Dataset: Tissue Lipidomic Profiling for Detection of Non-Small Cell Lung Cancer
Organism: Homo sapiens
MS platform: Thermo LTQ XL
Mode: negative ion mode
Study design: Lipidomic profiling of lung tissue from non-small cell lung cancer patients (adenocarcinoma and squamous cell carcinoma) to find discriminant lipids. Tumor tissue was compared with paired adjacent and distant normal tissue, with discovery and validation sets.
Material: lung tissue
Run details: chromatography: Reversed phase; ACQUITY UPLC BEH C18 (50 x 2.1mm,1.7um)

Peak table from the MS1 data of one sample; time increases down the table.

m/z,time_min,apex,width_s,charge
307.264,2.26,8.3e4,7,-
653.301,2.26,7.0e4,15,-
150.029,2.26,5.3e4,14,-
105.018,2.26,3.9e4,16,-
393.277,2.28,3.8e5,14,-
313.274,2.28,1.3e5,6,-
395.274,2.28,1.2e5,12,-
587.358,2.28,1.1e5,13,1
133.007,2.28,8.9e4,10,-
182.018,2.28,8.3e4,15,-
835.512,2.28,6.7e4,13,-
423.326,2.28,6.7e4,12,-
785.496,2.28,6.6e4,10,-
977.598,2.28,6.4e4,10,-
191.107,2.28,6.2e4,12,-
507.329,2.28,5.8e4,12,-
143.034,2.28,5.7e4,21,-
178.025,2.28,4.0e4,7,-
184.025,2.28,3.9e4,23,-
199.096,2.28,3.8e4,29,-
370.278,2.30,2.9e5,8,1
463.309,2.30,2.0e5,13,-
534.356,2.30,1.9e5,12,-
456.321,2.30,1.4e5,6,-
787.511,2.30,8.2e4,9,-
212.848,2.30,7.7e4,35,-
454.322,2.30,7.2e4,13,-
669.457,2.30,6.9e4,8,1
136.033,2.30,6.4e4,28,-
182.860,2.30,6.1e4,13,-
783.441,2.30,5.7e4,7,-
509.344,2.30,5.4e4,9,-
169.998,2.30,4.6e4,52,-
820.514,2.30,4.4e4,7,-
132.029,2.32,5.0e5,19,-
455.317,2.32,2.8e5,13,-
498.311,2.32,2.2e5,12,-
723.594,2.32,2.1e5,7,-
561.344,2.32,7.4e4,6,-
117.054,2.32,5.9e4,45,-
